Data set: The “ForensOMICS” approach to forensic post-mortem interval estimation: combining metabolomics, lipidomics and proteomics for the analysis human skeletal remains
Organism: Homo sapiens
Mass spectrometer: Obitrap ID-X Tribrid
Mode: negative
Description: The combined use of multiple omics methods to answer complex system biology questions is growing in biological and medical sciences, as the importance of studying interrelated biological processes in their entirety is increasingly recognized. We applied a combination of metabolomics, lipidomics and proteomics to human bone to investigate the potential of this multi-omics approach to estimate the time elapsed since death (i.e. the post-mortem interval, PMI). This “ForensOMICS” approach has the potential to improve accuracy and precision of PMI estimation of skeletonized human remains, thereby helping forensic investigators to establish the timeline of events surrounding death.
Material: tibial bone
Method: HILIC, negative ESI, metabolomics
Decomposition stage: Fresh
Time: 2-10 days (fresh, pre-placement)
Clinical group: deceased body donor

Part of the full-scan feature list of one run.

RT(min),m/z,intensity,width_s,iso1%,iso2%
1.67,525.266,1.6e5,8,42,-
1.67,485.235,1.5e5,6,-,-
1.67,495.256,1.4e5,9,-,-
1.67,481.240,1.4e5,8,-,-
1.67,681.355,1.2e5,6,-,-
1.67,539.245,1.2e5,4,-,-
1.67,357.263,1.2e5,5,-,-
1.67,385.171,1.1e5,6,-,-
1.67,571.346,1.0e5,7,-,-
1.67,625.448,9.6e4,3,-,-
1.67,553.261,9.6e4,6,-,-
1.67,594.287,9.5e4,6,-,-
1.67,354.177,9.3e4,7,-,-
1.67,507.255,9.0e4,6,-,-
1.67,569.331,8.6e4,13,-,-
1.67,551.233,8.6e4,4,-,-
1.67,592.271,8.5e4,8,-,-
1.67,542.293,8.4e4,8,-,-
1.67,667.340,8.4e4,8,-,-
1.67,557.255,8.3e4,5,-,-
1.67,453.245,8.3e4,8,-,-
1.67,388.182,7.7e4,8,-,-
1.67,665.326,7.2e4,8,-,-
1.67,740.394,7.0e4,7,-,-
1.67,451.229,6.1e4,15,-,-
1.67,762.378,6.1e4,5,-,-
1.67,411.235,5.5e4,5,-,-
1.67,467.262,5.4e4,17,-,-
1.68,367.211,1.8e5,5,-,-
1.68,384.187,1.7e5,7,-,-
1.68,414.198,1.7e5,7,-,-
1.68,368.192,1.5e5,8,-,-
1.68,355.211,1.5e5,4,-,-
1.68,382.171,1.4e5,7,-,-
1.68,370.171,1.4e5,6,-,-
1.68,529.261,1.3e5,3,-,-
1.68,455.225,1.3e5,9,-,-
1.68,564.276,1.3e5,4,-,-
1.68,654.107,1.3e5,3,-,-
1.68,557.292,1.3e5,7,-,-
1.68,552.277,1.2e5,5,-,-
1.68,355.247,1.2e5,5,-,-
1.68,380.975,1.2e5,5,-,-
1.68,523.251,1.2e5,6,-,-
1.68,452.213,1.1e5,7,-,-
1.68,468.207,1.1e5,6,-,-
1.68,572.303,1.1e5,5,-,-
1.68,473.236,1.1e5,8,-,-
1.68,541.261,1.1e5,6,-,-
1.68,584.303,1.0e5,8,-,-
1.68,543.276,9.7e4,6,-,-
1.68,399.186,9.5e4,9,-,-
1.68,679.338,9.3e4,6,-,-
1.68,586.283,9.2e4,6,-,-
1.68,444.208,9.2e4,6,-,-
1.68,395.242,9.0e4,6,-,-
1.68,469.277,8.9e4,7,-,-
1.68,381.176,8.7e4,9,-,-
1.68,357.140,8.6e4,6,-,-
1.68,487.214,8.4e4,5,-,-
1.68,352.219,8.2e4,4,-,-
1.68,581.256,7.9e4,2,-,-
1.68,697.349,7.9e4,6,-,-
1.68,379.160,7.8e4,4,-,-
1.68,402.198,7.5e4,8,-,-
1.68,524.247,7.4e4,9,-,-
1.68,622.318,7.1e4,7,-,-
1.68,450.196,7.0e4,6,-,-
1.68,401.166,6.9e4,4,-,-
1.68,425.251,6.7e4,7,-,-
1.68,662.314,6.3e4,7,-,-
1.68,472.220,6.1e4,7,-,-
1.68,464.212,5.5e4,9,-,-
1.68,476.213,5.4e4,9,-,-
1.68,352.161,4.6e4,5,-,-
1.69,410.203,2.2e5,8,-,-
1.69,440.213,2.0e5,8,-,-
1.69,412.218,1.8e5,8,-,-
1.69,527.282,1.8e5,6,-,-
1.69,428.213,1.8e5,8,-,-
1.69,357.176,1.7e5,8,-,-
1.69,566.292,1.7e5,5,-,-
1.69,555.276,1.7e5,7,-,-
1.69,355.160,1.5e5,8,-,-
1.69,472.239,1.3e5,8,-,-
1.69,470.224,1.3e5,7,-,-
1.69,386.203,1.2e5,6,-,-
1.69,554.292,1.1e5,5,-,-
1.69,380.192,1.1e5,8,-,-
1.69,367.160,1.1e5,8,-,-
1.69,598.318,1.1e5,4,-,-
1.69,417.197,1.0e5,4,-,-
1.69,515.282,1.0e5,8,-,-
1.69,580.307,1.0e5,6,-,-
1.69,540.278,9.9e4,5,-,-
1.69,372.187,9.9e4,5,-,-
1.69,471.257,9.8e4,8,-,-
1.69,356.192,9.6e4,7,-,-
1.69,436.218,9.3e4,6,-,-
1.69,501.267,9.2e4,8,-,-
1.69,353.145,8.9e4,6,-,-
1.69,396.969,8.9e4,2,-,-
1.69,375.216,8.8e4,5,-,-
1.69,438.234,8.7e4,9,-,-
1.69,504.243,8.6e4,5,-,-
1.69,624.335,8.4e4,9,-,-
1.69,711.364,8.3e4,5,-,-
1.69,465.246,8.2e4,6,-,-
1.69,398.166,8.1e4,5,-,-
1.69,374.203,8.0e4,6,-,-
1.69,415.181,7.8e4,5,-,-
1.69,433.205,7.1e4,8,-,-
1.69,586.318,6.8e4,7,-,-
1.69,510.270,6.8e4,5,-,-
1.69,725.446,6.7e4,6,-,-
1.69,610.319,6.7e4,9,-,-
1.69,482.223,6.6e4,7,-,-
1.69,640.329,6.5e4,7,-,-
1.69,544.274,6.4e4,6,-,-
1.69,480.208,6.4e4,8,-,-
1.69,774.382,6.2e4,5,-,-
1.69,683.370,6.2e4,8,-,-
1.69,515.225,6.2e4,4,-,-
1.69,446.224,5.9e4,4,-,-
1.69,571.309,5.7e4,8,-,-
1.69,693.355,5.6e4,8,-,-
1.69,549.266,5.1e4,4,-,-
1.70,418.971,2.1e5,5,-,-
1.70,497.271,2.0e5,8,-,-
1.70,426.197,2.0e5,8,-,-
1.70,454.229,1.6e5,7,-,-
1.70,469.240,1.5e5,9,-,-
1.70,377.232,1.3e5,6,-,-
1.70,438.197,1.3e5,7,-,-
1.70,430.229,1.2e5,7,-,-
1.70,456.208,1.2e5,7,-,-
1.70,513.266,1.1e5,6,-,-
1.70,555.351,1.1e5,6,-,-
1.70,634.318,1.0e5,6,-,-
1.70,422.202,9.8e4,6,-,-
1.70,483.256,9.6e4,9,-,-
1.70,654.345,9.6e4,6,-,-
1.70,400.218,8.6e4,9,-,-
1.70,390.161,8.4e4,6,-,-
1.70,455.262,7.9e4,4,-,-
1.70,408.187,7.8e4,6,-,-
1.70,479.261,7.0e4,6,-,-
1.70,445.206,6.9e4,8,-,-
1.70,352.197,6.9e4,8,-,-
1.70,354.213,6.9e4,6,-,-
1.70,512.250,6.6e4,7,-,-
1.70,397.171,6.2e4,9,-,-
1.70,652.328,6.0e4,7,-,-
1.70,427.180,5.3e4,4,-,-
1.70,375.165,5.2e4,8,-,-
1.70,431.190,5.2e4,9,-,-
1.70,377.286,4.8e4,6,-,-
1.71,369.176,1.8e5,8,-,-
1.71,424.218,1.7e5,9,-,-
1.71,442.229,1.5e5,8,-,-
1.71,416.213,1.4e5,9,-,-
1.71,382.208,1.2e5,9,-,-
1.71,484.239,1.2e5,7,-,-
1.71,596.303,1.1e5,7,-,-
1.71,803.067,1.0e5,2,-,-
1.71,387.187,9.9e4,7,-,-
1.71,651.345,9.7e4,6,-,-
1.71,468.968,9.6e4,2,-,-
1.71,608.302,9.5e4,8,-,-
1.71,514.323,7.8e4,5,-,-
1.71,553.297,7.7e4,8,-,-
1.71,466.228,7.4e4,8,-,-
1.71,880.452,7.2e4,4,-,-
1.71,371.155,7.2e4,6,-,-
1.71,519.255,7.1e4,5,-,-
1.71,448.195,7.0e4,3,-,-
1.71,390.198,6.5e4,6,-,-
1.71,397.257,6.4e4,4,-,-
1.71,534.316,6.4e4,5,-,-
1.71,642.344,6.0e4,5,-,-
1.71,362.167,5.9e4,4,-,-
1.71,408.223,5.1e4,5,-,-
1.71,393.175,5.0e4,5,-,-
1.71,431.212,4.9e4,5,-,-
1.71,569.366,4.9e4,6,-,-
1.71,556.308,4.8e4,4,-,-
1.72,383.192,1.7e5,7,-,-
1.72,562.955,1.5e5,4,-,-
1.72,539.282,1.5e5,8,-,-
1.72,511.287,1.3e5,9,-,-
1.72,458.224,1.2e5,6,-,-
1.72,354.234,1.1e5,8,-,-
1.72,522.982,1.0e5,4,-,-
1.72,506.988,8.7e4,4,-,-
1.72,594.322,8.5e4,6,-,-
1.72,486.255,8.4e4,6,-,-
1.72,556.356,8.2e4,2,-,-
1.72,410.239,8.2e4,7,-,-
1.72,709.451,7.8e4,14,-,-
1.72,376.182,7.7e4,3,-,-
1.72,451.195,7.4e4,11,-,-
1.72,612.335,7.1e4,6,-,-
1.72,569.292,7.0e4,6,-,-
1.72,359.221,6.5e4,11,-,-
1.72,471.220,6.4e4,4,-,-
1.72,517.261,6.3e4,5,-,-
1.72,545.235,6.2e4,8,-,-
1.72,553.335,6.1e4,7,-,-
1.72,450.234,5.8e4,8,-,-
1.72,558.290,5.8e4,4,-,-
1.72,363.179,5.8e4,4,-,-
1.72,485.272,5.7e4,4,-,-
1.72,403.195,5.4e4,7,-,-
1.72,458.204,5.0e4,4,-,-
1.72,393.189,4.9e4,9,-,-
1.73,426.234,1.7e5,6,-,-
1.73,456.245,1.7e5,8,-,-
1.73,353.181,1.6e5,8,-,-
1.73,468.244,1.4e5,6,-,-
1.73,387.273,1.3e5,6,-,-
1.73,440.249,1.3e5,9,-,-
1.73,397.207,1.2e5,8,-,-
1.73,537.266,1.0e5,8,-,-
1.73,367.197,1.0e5,9,-,-
1.73,401.202,1.0e5,6,-,-
1.73,447.222,8.8e4,9,-,-
1.73,361.237,8.6e4,8,-,-
1.73,537.303,8.4e4,6,-,-
1.73,535.019,8.4e4,4,-,-
1.73,395.191,8.2e4,5,-,-
1.73,481.277,8.1e4,6,-,-
1.73,552.363,7.1e4,3,-,-
1.73,483.293,6.7e4,4,-,-
1.73,711.465,6.7e4,4,-,-
1.73,457.242,6.6e4,18,-,-
1.73,539.318,6.2e4,6,-,-
1.73,388.170,6.2e4,6,-,-
1.73,379.227,5.8e4,5,-,-
1.73,495.293,5.5e4,8,-,-
1.73,383.155,5.4e4,5,-,-
1.73,427.195,5.2e4,12,-,-
1.73,403.218,5.2e4,5,-,-
1.73,431.227,5.1e4,6,-,-
1.73,600.334,4.9e4,6,-,-
1.73,475.270,4.8e4,8,-,-
1.73,462.233,4.6e4,9,-,-
1.73,447.242,4.2e4,5,-,-
1.73,363.165,4.1e4,9,-,-
1.73,366.213,4.0e4,7,-,-
1.74,664.063,1.2e5,5,36,-
1.74,384.224,9.6e4,8,-,-
1.74,398.239,9.4e4,5,-,-
1.74,529.298,8.2e4,9,-,-
1.74,412.255,7.6e4,5,-,-
1.74,500.271,6.9e4,8,-,-
1.74,394.208,6.5e4,8,-,-
1.74,512.271,6.1e4,6,-,-
1.74,375.273,5.8e4,9,-,-
1.74,623.449,5.5e4,6,-,-
1.74,557.329,5.5e4,7,-,-
1.74,379.196,4.8e4,4,-,-
1.74,464.249,4.6e4,7,-,-
1.75,371.192,1.4e5,7,-,-
1.75,370.208,1.2e5,9,-,-
1.75,359.192,1.1e5,9,-,-
1.75,388.218,1.0e5,7,-,-
1.75,459.006,9.9e4,7,-,-
1.75,396.223,9.6e4,9,-,-
1.75,458.260,8.7e4,7,-,-
1.75,424.255,8.6e4,5,-,-
1.75,585.324,8.5e4,5,-,-
1.75,555.314,8.1e4,13,-,-
1.75,521.271,8.0e4,8,-,-
1.75,430.265,7.9e4,5,-,-
1.75,499.288,7.2e4,8,-,-
1.75,368.228,6.6e4,5,-,-
1.75,500.233,5.5e4,6,-,-
1.75,405.211,5.0e4,10,-,-
1.75,405.189,4.7e4,5,-,-
1.75,365.180,4.5e4,10,-,-
1.75,501.304,4.5e4,9,-,-
1.75,353.159,3.7e4,9,-,-
1.76,449.273,2.2e5,8,-,-
1.76,369.213,1.8e5,9,-,-
1.76,373.207,1.5e5,5,-,-
1.76,470.260,1.2e5,8,-,-
1.76,472.276,1.2e5,8,39,-
1.76,444.244,1.2e5,8,-,-
1.76,523.287,1.2e5,6,-,-
1.76,399.223,1.2e5,7,-,-
1.76,444.281,1.1e5,8,-,-
1.76,415.218,9.9e4,7,-,-
1.76,653.360,9.4e4,8,-,-
1.76,387.223,8.9e4,6,-,-
1.76,527.319,8.7e4,4,-,-
1.76,413.202,8.6e4,6,-,-
1.76,445.243,7.2e4,12,-,-
1.76,557.367,6.7e4,18,-,-
1.76,361.150,6.1e4,11,-,-
1.76,513.304,6.1e4,6,-,-
1.76,428.250,5.5e4,5,-,-
1.76,613.356,5.3e4,5,-,-
1.76,487.288,4.9e4,9,-,-
1.76,528.301,4.8e4,7,-,-
1.76,481.314,4.7e4,8,-,-
1.76,509.307,4.1e4,3,-,-
1.76,373.185,4.0e4,11,-,-
1.76,453.283,3.6e4,3,-,-
1.77,385.207,1.3e5,8,-,-
1.77,463.325,1.1e5,11,-,-
1.77,414.234,9.3e4,8,-,-
1.77,452.249,6.9e4,6,-,-
1.77,482.260,6.5e4,6,-,-
1.77,411.222,6.4e4,6,-,-
1.77,377.193,6.3e4,11,-,-
1.77,357.213,5.3e4,8,-,-
1.77,356.181,4.8e4,6,-,-
1.77,438.270,4.0e4,4,-,-
1.78,420.282,9.6e4,6,-,-
1.78,568.307,7.3e4,10,-,-
1.78,353.218,6.1e4,5,-,-
1.78,358.197,5.2e4,4,-,-
1.78,552.309,4.7e4,6,-,-
1.78,459.243,4.3e4,7,-,-
1.78,514.286,4.2e4,4,-,-
1.78,540.307,4.2e4,6,-,-
1.78,436.204,3.7e4,9,-,-
1.79,397.244,1.4e5,7,-,-
1.79,500.307,9.9e4,8,-,-
1.79,383.228,9.8e4,8,-,-
1.79,454.265,9.7e4,7,-,-
1.79,413.238,9.0e4,8,-,-
1.79,395.205,8.8e4,15,-,-
1.79,401.239,8.6e4,9,-,-
1.79,363.252,8.4e4,15,-,-
1.79,383.169,7.5e4,8,-,-
1.79,585.360,6.7e4,9,-,-
1.79,426.270,6.4e4,8,-,-
1.79,396.260,6.1e4,4,-,-
1.79,367.233,6.0e4,7,-,-
1.79,540.360,6.0e4,8,-,-
1.79,521.911,5.6e4,6,-,-
1.79,398.275,5.2e4,6,-,-
1.79,429.233,4.9e4,6,-,-
1.79,429.270,4.7e4,6,-,-
1.79,511.324,4.5e4,8,-,-
1.79,372.176,4.4e4,5,-,-
1.79,571.381,4.0e4,5,-,-
1.79,375.202,4.0e4,5,-,-
1.79,625.362,3.8e4,6,-,-
1.80,649.378,1.7e5,8,50,-
1.80,437.216,1.6e5,9,-,-
1.80,411.200,8.4e4,16,-,-
1.80,443.248,5.8e4,6,-,-
1.80,385.185,5.8e4,10,-,-
1.80,468.281,5.0e4,6,-,-
1.80,583.346,4.7e4,11,-,-
1.80,559.022,4.5e4,6,-,-
1.80,541.264,4.4e4,5,-,-
1.80,595.382,4.1e4,5,-,-
1.80,377.159,4.0e4,6,-,-
1.81,433.126,1.9e5,5,30,-
1.81,415.254,1.5e5,6,-,-
1.81,369.249,9.7e4,6,-,-
1.81,565.334,8.2e4,7,-,-
1.81,442.265,7.7e4,6,-,-
1.81,569.100,7.5e4,6,-,-
1.81,381.212,7.5e4,11,-,-
1.81,377.180,7.2e4,8,-,-
1.81,425.238,6.1e4,7,-,-
1.81,637.088,5.6e4,5,-,-
1.81,517.199,5.2e4,6,-,-
1.81,645.324,4.3e4,6,-,-
1.81,429.211,4.2e4,5,-,-
1.81,433.185,4.1e4,6,-,-
1.81,371.170,3.6e4,6,-,-
1.82,583.116,2.3e5,6,23,-
1.82,435.200,1.7e5,10,-,-
1.82,651.103,1.5e5,6,-,-
1.82,531.103,1.4e5,6,-,-
1.82,539.357,1.3e5,18,-,-
1.82,501.113,1.2e5,5,-,-
1.82,427.254,1.2e5,7,-,-
1.82,643.441,7.9e4,7,-,-
1.82,443.285,7.8e4,8,-,-
1.82,787.077,7.8e4,5,-,-
1.82,623.342,7.8e4,5,-,-
1.82,385.244,7.2e4,6,-,-
1.82,373.221,7.1e4,17,-,-
1.82,354.202,6.5e4,8,-,-
1.82,373.244,6.1e4,6,-,-
1.82,513.341,5.9e4,22,-,-
1.82,493.317,5.3e4,8,-,-
1.82,610.355,5.1e4,9,-,-
1.82,463.253,4.9e4,9,-,-
1.82,369.263,4.8e4,8,-,-
1.82,489.213,4.8e4,4,-,-
1.82,442.892,4.6e4,9,-,-
1.82,559.000,4.5e4,6,-,-
1.82,411.236,4.4e4,11,-,-
